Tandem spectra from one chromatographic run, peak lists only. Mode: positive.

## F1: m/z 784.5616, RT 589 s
115.0712|885 / 117.0872|643 / 157.1192|1000 / 175.1279|985 / 184.0742|795 / 185.1131|428 / 186.1242|335 / 251.1814|432 / 271.1869|469 / 273.1874|352 / 291.2120|371 / 387.2342|541 / 445.2740|687 / 505.3386|467 / 523.3829|369 / 561.3569|488 / 621.4100|415 / 622.4167|478 / 737.5062|426 / 781.4606|553 / 781.5788|356 / 784.5574|566

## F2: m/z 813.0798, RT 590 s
117.0864|605 / 157.1198|1000 / 159.1366|205 / 175.1303|786 / 186.1253|329 / 206.1342|204 / 215.1617|226 / 233.1704|638 / 244.1639|214 / 291.2150|475 / 309.2246|238 / 389.2526|302 / 407.3018|259 / 447.2953|509 / 558.4257|199 / 563.3799|212 / 621.4216|424 / 679.4541|290 / 809.6863|224 / 810.6183|376 / 811.5577|208 / 813.0818|364

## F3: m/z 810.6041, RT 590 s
117.0875|784 / 157.1195|501 / 175.1296|1000 / 233.1726|865 / 273.1928|227 / 283.2607|336 / 284.2581|210 / 291.2153|443 / 299.7276|221 / 302.2003|351 / 349.2525|270 / 389.2475|411 / 447.2894|257 / 465.3621|187 / 483.3474|205 / 500.3767|239 / 505.3312|321 / 558.4282|254 / 614.4516|202 / 679.4675|204 / 808.6873|627 / 810.6056|562

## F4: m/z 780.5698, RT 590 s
87.0420|163 / 99.0842|186 / 115.0715|226 / 117.0871|272 / 157.1166|430 / 175.1294|1000 / 186.1212|191 / 191.1237|125 / 215.1383|180 / 231.1545|177 / 233.1726|728 / 291.2141|315 / 349.2563|217 / 407.2878|256 / 417.2745|148 / 453.8345|140 / 483.3713|159 / 563.3739|234 / 581.4258|138 / 737.5234|198 / 777.4366|149 / 780.5759|233

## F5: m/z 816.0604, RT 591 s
117.0871|209 / 157.1190|235 / 175.1285|214 / 186.1201|205 / 215.1423|133 / 233.1709|278 / 244.1646|164 / 302.2047|157 / 389.2522|150 / 447.2915|231 / 505.3319|250 / 506.3365|121 / 563.3797|116 / 621.4062|213 / 621.4354|177 / 679.4586|121 / 737.5043|115 / 813.0812|204 / 813.5848|386 / 813.6354|270 / 814.0775|193 / 816.0641|1000

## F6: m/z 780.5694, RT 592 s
108.0835|515 / 115.0646|485 / 117.0848|404 / 175.1305|537 / 186.1233|303 / 197.1189|658 / 233.1696|1000 / 234.1795|372 / 251.1844|397 / 272.1820|335 / 273.1985|362 / 323.2531|574 / 325.2128|379 / 337.1019|389 / 362.2583|318 / 365.1344|475 / 447.2950|542 / 505.3344|466 / 551.8938|473 / 556.4255|325 / 563.3857|406 / 777.5035|375

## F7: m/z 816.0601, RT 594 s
117.0872|166 / 157.1187|112 / 175.1311|143 / 186.1203|280 / 215.1434|169 / 233.1725|117 / 244.1637|210 / 273.1844|180 / 302.2055|151 / 389.2481|112 / 447.2942|179 / 505.3312|164 / 539.2091|85 / 563.3726|131 / 621.4155|124 / 679.4559|136 / 680.4587|94 / 737.5012|121 / 813.0780|215 / 813.5800|366 / 814.0834|223 / 816.0583|1000

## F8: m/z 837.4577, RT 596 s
103.0358|57 / 151.1123|57 / 157.1243|83 / 173.1269|67 / 181.1165|59 / 189.1149|58 / 191.0625|60 / 197.1834|75 / 309.2755|305 / 310.2784|170 / 311.2896|174 / 321.2381|65 / 377.3185|62 / 425.3383|57 / 735.4062|137 / 736.3920|67 / 788.6016|66 / 834.7037|184 / 835.5157|81 / 835.5912|182 / 835.7039|68 / 837.4595|1000

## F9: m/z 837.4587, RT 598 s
183.2154|62 / 219.1178|69 / 221.1361|101 / 309.2763|655 / 310.2792|220 / 311.2879|253 / 447.3208|61 / 533.3709|86 / 533.4084|61 / 543.3485|62 / 707.4166|113 / 735.3884|168 / 736.3937|67 / 770.5376|97 / 781.3917|77 / 833.5444|88 / 834.6905|135 / 835.4703|96 / 835.5186|109 / 835.5797|162 / 835.6645|85 / 837.4587|1000

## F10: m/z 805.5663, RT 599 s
99.0726|221 / 115.0715|223 / 117.0869|757 / 135.0981|263 / 157.0962|263 / 157.1186|431 / 158.1203|237 / 175.1299|342 / 215.1607|252 / 233.1728|1000 / 234.1767|239 / 283.2602|670 / 284.2615|309 / 289.1919|242 / 291.2126|258 / 337.0981|223 / 349.2590|303 / 389.2491|261 / 407.2911|306 / 503.3066|235 / 803.4952|261 / 803.5728|268

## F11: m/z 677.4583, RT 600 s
133.1031|64 / 155.1409|57 / 211.0865|57 / 226.9474|78 / 261.1047|79 / 283.2658|101 / 292.2012|53 / 309.2822|64 / 337.1020|357 / 365.1357|1000 / 366.1392|229 / 421.2118|87 / 489.3512|78 / 505.3293|60 / 505.3591|55 / 521.2913|69 / 611.4201|52 / 657.4234|55 / 674.4497|61 / 674.5200|139 / 675.4660|52 / 677.4608|552

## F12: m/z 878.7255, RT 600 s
111.0461|123 / 117.0885|126 / 147.1138|76 / 175.1264|72 / 291.2212|69 / 309.2040|98 / 309.2779|1000 / 310.2772|210 / 311.2864|130 / 336.2218|69 / 365.1330|81 / 375.2899|82 / 498.3582|69 / 533.3815|231 / 534.3821|109 / 565.4162|87 / 696.6121|82 / 700.5886|70 / 840.6601|125 / 875.6542|99 / 876.6122|109 / 878.7230|289

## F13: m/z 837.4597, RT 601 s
117.0879|61 / 159.1158|53 / 169.0814|51 / 183.2067|67 / 186.1213|54 / 233.1752|65 / 291.2151|45 / 309.2789|378 / 310.2786|141 / 311.2853|80 / 426.0728|46 / 453.2736|50 / 538.2722|51 / 781.3881|81 / 782.3906|62 / 834.5999|133 / 834.6516|89 / 834.6923|115 / 835.4808|206 / 835.6423|66 / 835.7002|99 / 837.4632|1000

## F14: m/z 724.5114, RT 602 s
115.0655|213 / 117.0872|174 / 175.1284|765 / 186.1214|161 / 233.1742|415 / 283.2636|279 / 284.2661|132 / 291.2169|261 / 309.2225|119 / 389.2636|213 / 409.2634|187 / 438.2909|132 / 447.2885|360 / 448.2989|207 / 467.3014|167 / 505.3308|335 / 563.3781|180 / 622.4251|115 / 679.4609|196 / 720.6273|215 / 721.4836|1000 / 722.4909|589

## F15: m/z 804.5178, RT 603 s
115.0715|103 / 175.1293|92 / 223.0214|60 / 251.0152|143 / 269.0295|83 / 283.2610|315 / 291.2127|54 / 313.0175|206 / 341.0141|1000 / 342.0191|97 / 353.1637|79 / 359.0227|298 / 397.0830|159 / 415.0841|167 / 416.0931|67 / 425.1371|81 / 437.2233|62 / 471.1438|137 / 527.2078|52 / 800.5300|57 / 801.0493|195 / 801.5413|56

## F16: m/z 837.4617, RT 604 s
117.0869|61 / 175.1305|84 / 231.1566|29 / 233.1740|41 / 309.2749|124 / 310.2767|58 / 311.2972|19 / 349.2556|23 / 367.2701|26 / 538.2697|25 / 616.4776|19 / 641.3488|28 / 781.4146|53 / 782.3947|18 / 833.5767|22 / 834.5695|25 / 834.6290|21 / 834.7131|24 / 835.4774|159 / 835.5995|18 / 835.7009|30 / 837.4600|1000

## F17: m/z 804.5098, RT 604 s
117.0851|82 / 233.1729|93 / 269.0263|130 / 283.2610|887 / 291.2162|116 / 295.0070|120 / 307.0795|111 / 341.0128|1000 / 342.0147|201 / 359.0251|649 / 360.0244|132 / 363.1452|121 / 397.0750|251 / 415.0873|289 / 416.0957|77 / 471.1493|333 / 527.2117|91 / 583.2774|97 / 624.5582|85 / 800.5352|239 / 801.0411|196 / 801.5300|135

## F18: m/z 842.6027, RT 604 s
117.0877|308 / 157.1163|249 / 175.1317|1000 / 186.1210|243 / 233.1715|741 / 234.1782|286 / 291.2154|493 / 389.2505|335 / 407.2923|238 / 447.2883|302 / 563.3802|287 / 621.4128|260 / 732.5399|263 / 737.5014|234 / 838.4617|840 / 839.4741|628 / 839.5913|344 / 839.6514|536 / 840.5561|267 / 840.5945|257 / 840.6625|295 / 842.6105|813

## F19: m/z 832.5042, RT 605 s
175.1306|210 / 223.0186|119 / 279.0834|225 / 291.2267|145 / 295.0097|152 / 309.2779|637 / 310.2815|198 / 341.0143|208 / 350.9890|137 / 367.0340|142 / 379.1367|156 / 409.2266|187 / 435.1987|207 / 481.2055|332 / 537.2690|1000 / 538.2686|379 / 539.2711|166 / 583.2637|151 / 639.3372|771 / 640.3376|261 / 829.5883|133 / 830.6181|121

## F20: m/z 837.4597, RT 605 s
99.0765|22 / 117.0867|139 / 157.1169|31 / 158.1207|18 / 175.1274|74 / 233.1710|110 / 291.2150|30 / 309.2762|128 / 310.2823|57 / 311.2763|18 / 367.2649|31 / 501.3843|20 / 538.2644|19 / 563.3811|22 / 640.3480|23 / 781.4016|88 / 834.4666|18 / 834.6531|19 / 834.7020|41 / 835.4805|163 / 835.7035|31 / 837.4570|1000

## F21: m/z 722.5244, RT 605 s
115.0698|215 / 117.0861|315 / 157.1193|303 / 166.1214|203 / 175.1269|446 / 186.1203|515 / 233.1714|459 / 283.2596|1000 / 284.2614|281 / 309.2268|212 / 389.2595|179 / 407.3306|156 / 447.2874|282 / 505.3268|270 / 563.3731|414 / 564.3790|201 / 621.4180|410 / 622.4152|189 / 679.4563|429 / 703.6065|149 / 720.5229|205 / 720.6397|275

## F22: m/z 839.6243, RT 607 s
115.0724|53 / 117.0874|80 / 157.1179|91 / 175.1298|178 / 186.1206|83 / 206.1351|54 / 215.1405|78 / 233.1711|206 / 262.1939|56 / 270.7076|80 / 273.1879|61 / 291.2148|100 / 349.2531|50 / 367.2645|56 / 407.2971|51 / 505.3375|66 / 621.4157|61 / 679.4617|59 / 835.4813|46 / 836.4833|63 / 837.4609|1000 / 839.6332|99

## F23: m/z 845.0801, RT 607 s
117.0854|129 / 157.1199|156 / 175.1305|250 / 186.1212|179 / 233.1692|153 / 244.1613|224 / 273.1818|231 / 302.2065|160 / 389.2495|197 / 411.0912|149 / 447.2918|187 / 505.3342|211 / 541.2220|117 / 563.3734|189 / 621.4101|123 / 679.4543|151 / 727.4217|199 / 737.4985|173 / 842.1056|325 / 842.6103|418 / 843.1005|149 / 845.0812|1000

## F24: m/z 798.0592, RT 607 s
117.0869|406 / 157.1185|309 / 159.1328|260 / 175.1304|301 / 186.1241|157 / 200.1181|135 / 203.1224|279 / 229.1377|249 / 233.1721|215 / 287.1758|151 / 319.2119|118 / 355.0258|826 / 356.0344|159 / 411.0875|1000 / 417.2342|115 / 453.3074|173 / 533.3372|120 / 541.2275|480 / 591.3785|136 / 727.4498|139 / 795.6174|606 / 796.5487|125

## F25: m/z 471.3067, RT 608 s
104.0639|81 / 109.1079|89 / 111.1134|75 / 172.1117|73 / 313.2007|60 / 349.2688|82 / 378.2973|69 / 399.3729|53 / 401.2986|83 / 427.2766|58 / 454.3322|52 / 468.3639|72 / 471.3099|1000

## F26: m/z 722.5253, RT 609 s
99.0755|240 / 115.0720|353 / 117.0872|1000 / 157.1190|523 / 175.1288|627 / 176.1339|217 / 215.1594|277 / 233.1740|617 / 234.1793|239 / 283.2606|892 / 351.2288|211 / 389.2590|247 / 425.3113|252 / 438.2850|414 / 447.2970|516 / 476.8269|199 / 505.3375|281 / 563.3689|375 / 621.4160|449 / 679.4641|364 / 720.6267|458 / 722.5359|303

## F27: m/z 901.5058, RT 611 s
151.1064|39 / 283.2603|84 / 309.2849|28 / 319.2241|25 / 323.2487|36 / 403.0685|28 / 449.1636|24 / 581.3395|29 / 592.2299|26 / 635.3273|32 / 636.3402|26 / 676.3285|25 / 771.3965|33 / 847.4544|24 / 897.6930|39 / 898.6328|33 / 898.7371|35 / 899.0584|40 / 899.4203|24 / 899.4912|27 / 899.5642|34 / 901.5075|1000

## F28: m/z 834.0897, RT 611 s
115.0739|301 / 117.0861|657 / 147.1143|184 / 157.1212|538 / 159.1357|189 / 175.1297|782 / 215.1619|292 / 233.1714|1000 / 261.7084|256 / 291.2162|538 / 309.2453|240 / 309.2795|880 / 310.2816|231 / 349.2567|299 / 465.3394|281 / 506.3393|236 / 537.2756|364 / 563.3687|219 / 639.3306|253 / 790.5976|214 / 830.5544|224 / 831.5970|201

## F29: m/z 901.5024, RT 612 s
117.0875|30 / 233.1739|26 / 249.1431|25 / 271.1986|26 / 376.9897|37 / 451.0651|27 / 467.8148|27 / 475.3910|27 / 487.3362|32 / 546.1643|29 / 561.4173|25 / 591.4668|29 / 607.2764|36 / 635.3320|52 / 827.4304|59 / 845.4482|38 / 897.6797|36 / 898.5697|34 / 898.6622|30 / 899.6268|40 / 899.7186|52 / 901.5015|1000

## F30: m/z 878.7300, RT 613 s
175.1266|96 / 177.1078|113 / 233.1726|107 / 309.2759|1000 / 315.2977|96 / 353.3111|111 / 376.9867|259 / 407.1388|110 / 433.0520|241 / 434.0549|133 / 451.0612|305 / 451.3615|112 / 452.0524|100 / 507.1204|298 / 563.1831|178 / 675.3115|110 / 844.5848|329 / 845.0892|237 / 845.5903|148 / 875.5700|98 / 876.5931|112 / 878.7275|263

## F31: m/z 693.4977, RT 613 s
105.0632|215 / 126.0913|179 / 127.1463|191 / 179.0999|192 / 233.1847|183 / 261.1042|281 / 278.2459|191 / 279.2299|189 / 283.2608|862 / 284.2604|276 / 328.2733|211 / 339.1979|219 / 407.2005|300 / 407.2819|168 / 409.2094|445 / 453.3278|187 / 479.2525|168 / 623.4717|189 / 690.4780|319 / 690.5336|189 / 691.4927|1000 / 691.5422|349

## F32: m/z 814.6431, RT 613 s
115.0703|207 / 117.0864|248 / 131.0732|241 / 143.0785|190 / 155.0995|212 / 239.0921|183 / 283.2670|183 / 284.2599|280 / 309.2733|277 / 355.0242|740 / 365.1350|458 / 471.3464|203 / 473.3631|338 / 496.3364|246 / 497.3342|308 / 498.3504|212 / 523.2468|219 / 678.5960|193 / 737.4940|212 / 811.6179|222 / 812.6090|183 / 814.6425|1000

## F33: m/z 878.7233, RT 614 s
177.1055|112 / 233.1642|190 / 267.1519|118 / 287.0696|121 / 309.2739|1000 / 310.2775|279 / 319.2238|112 / 365.1346|107 / 376.9767|104 / 376.9950|127 / 434.0595|104 / 440.3555|104 / 451.0616|217 / 452.3599|101 / 583.3849|101 / 844.5797|583 / 845.0781|609 / 845.5847|411 / 874.5385|116 / 876.5446|161 / 877.0712|103 / 878.7261|494

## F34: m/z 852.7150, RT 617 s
87.0396|71 / 109.0831|83 / 117.0870|83 / 135.1125|71 / 157.1229|75 / 189.1599|73 / 217.0623|83 / 227.1635|70 / 239.2388|82 / 283.2615|1000 / 284.2669|218 / 315.2974|71 / 365.1308|90 / 493.3768|70 / 849.5121|119 / 849.6024|109 / 849.6913|78 / 850.5026|78 / 850.5335|100 / 850.5906|156 / 850.6862|104 / 852.7141|414

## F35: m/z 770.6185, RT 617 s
117.0846|148 / 131.0869|154 / 161.1596|152 / 174.1161|132 / 184.0722|134 / 199.1666|224 / 260.2347|306 / 261.2202|153 / 284.2639|133 / 337.1016|142 / 350.2622|138 / 365.1370|136 / 553.3555|200 / 588.5431|134 / 590.5571|141 / 631.5367|203 / 706.5112|153 / 725.4938|129 / 767.5549|328 / 768.5281|149 / 768.5720|239 / 770.6130|1000

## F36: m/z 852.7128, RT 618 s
117.0519|65 / 241.1390|73 / 243.2068|63 / 283.2611|1000 / 284.2636|222 / 307.2875|61 / 327.2861|96 / 355.2718|62 / 395.3637|71 / 433.2285|57 / 505.3279|58 / 509.4004|68 / 565.4222|63 / 582.4169|66 / 694.3677|69 / 767.5075|63 / 782.4822|57 / 849.5724|95 / 849.6853|63 / 850.5609|75 / 850.6782|73 / 851.0807|57

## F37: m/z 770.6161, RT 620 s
95.0793|153 / 185.0891|139 / 199.1655|184 / 231.1573|136 / 260.2325|336 / 265.1885|151 / 293.2065|177 / 329.2283|145 / 337.1050|229 / 367.0681|271 / 383.3424|141 / 392.3358|162 / 412.3634|196 / 451.1814|166 / 527.5220|133 / 572.5370|177 / 638.5465|139 / 705.5021|149 / 767.5893|281 / 768.5258|222 / 768.6113|157 / 770.6254|1000

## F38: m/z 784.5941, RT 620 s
107.0820|546 / 135.1120|655 / 167.1409|625 / 177.1136|546 / 184.0710|777 / 231.2084|538 / 233.1702|655 / 260.2411|602 / 261.2201|936 / 337.1045|860 / 365.1271|576 / 389.2463|667 / 445.2336|617 / 473.3686|1000 / 505.3324|629 / 588.5284|777 / 604.5358|633 / 605.5421|591 / 679.4488|652 / 781.6064|838 / 782.5433|902 / 784.6022|852

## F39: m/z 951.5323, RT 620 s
143.0765|57 / 271.2756|65 / 305.2492|61 / 309.2863|64 / 357.2055|61 / 412.3634|59 / 439.2790|54 / 471.0399|67 / 579.2711|68 / 681.5342|54 / 808.5967|68 / 821.4560|55 / 849.4565|235 / 947.0760|65 / 947.6311|59 / 947.6821|74 / 948.5663|68 / 948.6801|155 / 949.5181|121 / 949.6285|136 / 949.7010|132 / 951.5314|1000

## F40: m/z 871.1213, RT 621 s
117.0865|1000 / 157.1205|305 / 166.1219|211 / 175.1316|450 / 215.1419|299 / 233.1710|603 / 244.1648|345 / 273.1856|551 / 291.2160|748 / 302.7076|251 / 389.2491|429 / 445.3304|230 / 505.3367|319 / 558.4124|212 / 619.3936|230 / 679.4693|383 / 708.6417|239 / 708.6689|247 / 709.6536|207 / 868.6362|795 / 869.1595|272 / 871.1245|701

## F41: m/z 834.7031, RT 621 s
123.1122|40 / 155.1410|38 / 179.1783|45 / 233.1102|56 / 309.2767|1000 / 310.2776|178 / 311.2916|57 / 337.0968|63 / 338.1038|41 / 441.3617|43 / 517.3881|67 / 518.3990|50 / 519.3350|50 / 519.3984|63 / 616.6002|39 / 830.5870|87 / 830.6423|61 / 831.0666|83 / 831.6561|109 / 832.6518|48 / 832.7205|44 / 834.7067|240

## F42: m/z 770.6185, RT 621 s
124.1125|104 / 131.0767|87 / 193.1394|85 / 199.1024|87 / 199.1653|297 / 203.1786|119 / 209.1157|90 / 214.1526|88 / 261.2363|235 / 278.2463|98 / 293.2104|119 / 337.1006|153 / 358.7659|101 / 401.2282|88 / 407.3753|103 / 423.2324|87 / 435.3198|111 / 459.3385|161 / 570.5271|90 / 767.6489|199 / 768.6188|104 / 770.6182|1000

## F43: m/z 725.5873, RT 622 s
99.0750|129 / 117.0877|199 / 157.1185|152 / 175.1276|199 / 186.1212|96 / 233.1700|207 / 285.2651|87 / 302.2034|183 / 313.1921|90 / 389.2465|213 / 447.2916|238 / 467.3008|112 / 496.3343|91 / 505.3345|307 / 563.3804|143 / 621.4117|121 / 679.4686|116 / 680.4592|95 / 723.4753|95 / 723.5734|88 / 723.8285|84 / 725.5928|1000

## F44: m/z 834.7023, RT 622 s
117.0884|64 / 151.1131|50 / 221.1348|71 / 233.1128|54 / 233.1736|57 / 279.2420|48 / 309.2766|1000 / 310.2837|264 / 311.2815|87 / 337.1051|109 / 353.2994|107 / 365.1321|59 / 425.3201|59 / 517.3819|52 / 518.3938|68 / 519.3935|107 / 629.4955|52 / 652.5966|56 / 830.5975|62 / 831.0645|80 / 831.6568|72 / 834.6973|207

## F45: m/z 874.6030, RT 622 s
99.0777|155 / 115.0709|163 / 157.1174|207 / 175.1310|235 / 186.1197|429 / 215.1410|172 / 233.1746|486 / 235.1616|185 / 273.1830|172 / 291.2162|175 / 389.2517|350 / 447.2977|167 / 505.3343|299 / 561.3519|162 / 563.3702|187 / 621.4206|191 / 679.4573|184 / 871.1243|415 / 871.6308|553 / 872.1128|391 / 872.6216|226 / 874.6039|1000

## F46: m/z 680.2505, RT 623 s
109.1011|41 / 117.0896|37 / 121.0662|43 / 158.9613|75 / 226.9506|51 / 283.2563|228 / 284.2592|54 / 285.2588|40 / 337.1014|669 / 338.1077|143 / 339.1037|53 / 339.1856|54 / 365.1349|1000 / 365.2003|62 / 366.1363|298 / 397.2750|45 / 399.2727|41 / 617.4261|36 / 676.4859|37 / 677.4687|68 / 677.5566|59 / 678.5927|83

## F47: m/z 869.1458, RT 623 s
115.0710|231 / 117.0875|514 / 157.1174|353 / 175.1295|1000 / 186.1211|715 / 215.1399|611 / 233.1711|794 / 273.1835|286 / 291.2136|487 / 299.7267|213 / 302.2034|319 / 349.2557|271 / 389.2500|413 / 407.2967|306 / 447.2863|241 / 505.3391|269 / 563.3749|371 / 679.4592|219 / 737.4985|275 / 795.5460|229 / 866.6848|236 / 869.1418|533

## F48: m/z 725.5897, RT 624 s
157.1211|55 / 186.1231|59 / 233.1691|99 / 244.1627|53 / 389.2483|114 / 409.2650|121 / 438.2887|107 / 445.2886|63 / 447.2926|242 / 467.3028|139 / 496.3240|107 / 505.3229|77 / 506.3333|60 / 525.8433|58 / 563.3749|143 / 621.4203|98 / 622.4258|68 / 679.4586|210 / 680.4470|83 / 722.5871|56 / 723.5421|150 / 725.5882|1000

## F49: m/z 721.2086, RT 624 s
115.0702|181 / 117.0879|368 / 157.1173|217 / 175.1282|173 / 197.1117|135 / 233.1728|655 / 244.1605|145 / 251.1815|151 / 273.1812|207 / 283.2592|1000 / 291.2155|225 / 367.2619|145 / 411.3589|163 / 445.2763|128 / 447.2934|358 / 448.2933|206 / 505.3330|229 / 621.4083|174 / 622.4166|150 / 679.4548|237 / 719.5145|165 / 719.5721|130

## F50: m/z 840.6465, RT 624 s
87.0402|233 / 115.0717|265 / 117.0876|263 / 175.1297|330 / 177.1064|172 / 215.1603|178 / 227.1968|1000 / 228.2033|158 / 279.2275|171 / 291.2213|252 / 331.2006|158 / 389.2482|169 / 407.2888|201 / 494.4057|165 / 505.3391|218 / 621.4033|388 / 661.4260|158 / 679.5038|224 / 737.5002|297 / 837.6531|237 / 838.5204|181 / 838.6136|156

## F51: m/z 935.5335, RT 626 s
157.1207|67 / 178.1016|70 / 392.9897|55 / 394.0049|52 / 394.9797|54 / 396.3025|67 / 411.0287|71 / 412.1098|55 / 425.1418|71 / 451.9678|56 / 468.0887|58 / 477.4156|62 / 523.1302|55 / 570.8937|64 / 572.4175|63 / 577.3369|57 / 744.4386|54 / 778.8842|79 / 931.7281|77 / 933.5096|66 / 933.6965|94 / 935.5382|1000

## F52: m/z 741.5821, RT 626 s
108.0747|82 / 149.0952|84 / 151.1147|85 / 157.1192|79 / 174.1021|82 / 175.1277|97 / 189.0914|78 / 203.1771|83 / 215.1663|123 / 227.1965|82 / 228.2004|93 / 255.2230|87 / 309.2782|266 / 333.1964|99 / 337.1015|112 / 395.3612|76 / 438.2921|95 / 441.3687|78 / 549.4401|102 / 739.5708|186 / 739.6836|96 / 741.5916|1000

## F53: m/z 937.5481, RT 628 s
119.0487|18 / 185.0687|18 / 204.1803|19 / 299.2023|20 / 300.1888|23 / 413.0405|37 / 414.0509|18 / 419.2446|21 / 425.3858|19 / 453.2521|21 / 526.1765|33 / 535.3260|23 / 555.4556|18 / 583.2254|19 / 597.4229|18 / 767.4130|20 / 768.4602|22 / 933.7119|29 / 934.6968|25 / 934.7581|17 / 935.5281|468 / 937.5499|1000

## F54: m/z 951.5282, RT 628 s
127.0718|36 / 175.1273|53 / 191.0978|42 / 226.9493|55 / 244.1751|40 / 327.2685|34 / 334.2390|34 / 339.2473|36 / 445.3020|34 / 518.3773|35 / 624.3582|36 / 874.0938|69 / 877.4323|33 / 887.5781|35 / 895.4631|46 / 947.7328|36 / 948.7036|37 / 949.5356|142 / 949.5903|78 / 949.6594|43 / 949.7308|70 / 951.5264|1000

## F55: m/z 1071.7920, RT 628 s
99.0771|522 / 117.0832|454 / 119.0927|329 / 139.1112|338 / 157.1224|680 / 159.1273|418 / 175.1283|757 / 177.1508|383 / 233.1664|499 / 270.7058|543 / 271.2036|362 / 290.7142|294 / 311.2326|347 / 360.7532|472 / 448.2846|321 / 503.3745|344 / 532.4038|341 / 534.3739|413 / 621.4267|425 / 732.5392|534 / 795.5561|329 / 1071.7863|1000

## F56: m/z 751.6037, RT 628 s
95.0886|72 / 112.1190|68 / 124.0807|69 / 161.0937|73 / 183.0964|99 / 195.1163|76 / 207.1393|67 / 216.0931|78 / 219.1307|74 / 227.1963|354 / 310.2776|193 / 311.2897|351 / 312.2921|162 / 317.2800|69 / 338.2532|67 / 397.2686|74 / 698.5152|67 / 748.5858|78 / 749.4511|144 / 749.5280|176 / 749.6050|119 / 751.6027|1000

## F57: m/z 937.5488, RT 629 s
109.0992|10 / 279.2427|8 / 283.2675|9 / 307.2640|11 / 337.1057|8 / 349.0068|8 / 395.0226|46 / 396.0274|11 / 397.0227|10 / 413.0342|37 / 414.0385|21 / 415.0402|14 / 469.0899|17 / 470.1032|13 / 525.1677|18 / 582.2167|12 / 767.4251|19 / 881.5186|9 / 935.4163|9 / 935.5364|283 / 935.6960|9 / 937.5489|1000

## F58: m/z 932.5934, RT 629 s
169.1216|119 / 393.0068|397 / 395.0252|776 / 396.0213|149 / 411.0199|375 / 413.0318|1000 / 414.0360|108 / 467.0782|194 / 469.0952|935 / 470.1033|160 / 523.1401|237 / 524.1380|129 / 525.1571|459 / 526.1628|297 / 579.2077|165 / 581.2229|456 / 655.2920|227 / 711.3598|250 / 712.3483|117 / 765.4074|139 / 841.4964|265 / 929.7263|111

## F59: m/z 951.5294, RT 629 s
99.0760|72 / 99.1093|49 / 117.0868|71 / 158.9641|48 / 255.1611|44 / 259.1534|58 / 279.1881|47 / 309.1260|47 / 309.2820|60 / 323.2536|44 / 331.1904|49 / 354.2325|44 / 484.0681|48 / 559.4240|43 / 871.6151|63 / 872.6004|82 / 873.6052|61 / 947.7050|68 / 948.6936|75 / 949.5532|185 / 949.6921|92 / 951.5328|1000

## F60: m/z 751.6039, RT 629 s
109.0996|60 / 119.0471|62 / 133.0793|56 / 181.1911|56 / 227.2003|688 / 228.2029|62 / 260.2302|68 / 271.1511|63 / 291.1810|58 / 309.2750|94 / 310.2863|154 / 311.2912|428 / 312.2955|125 / 411.3634|121 / 496.3606|59 / 725.5051|65 / 725.8340|72 / 748.6352|67 / 749.5089|146 / 749.5893|73 / 749.6265|137 / 751.6039|1000

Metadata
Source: Homo sapiens
Instrument: maXis
Study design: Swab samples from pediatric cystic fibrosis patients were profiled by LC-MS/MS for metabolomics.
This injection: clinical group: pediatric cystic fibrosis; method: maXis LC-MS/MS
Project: Pediatric CF samples
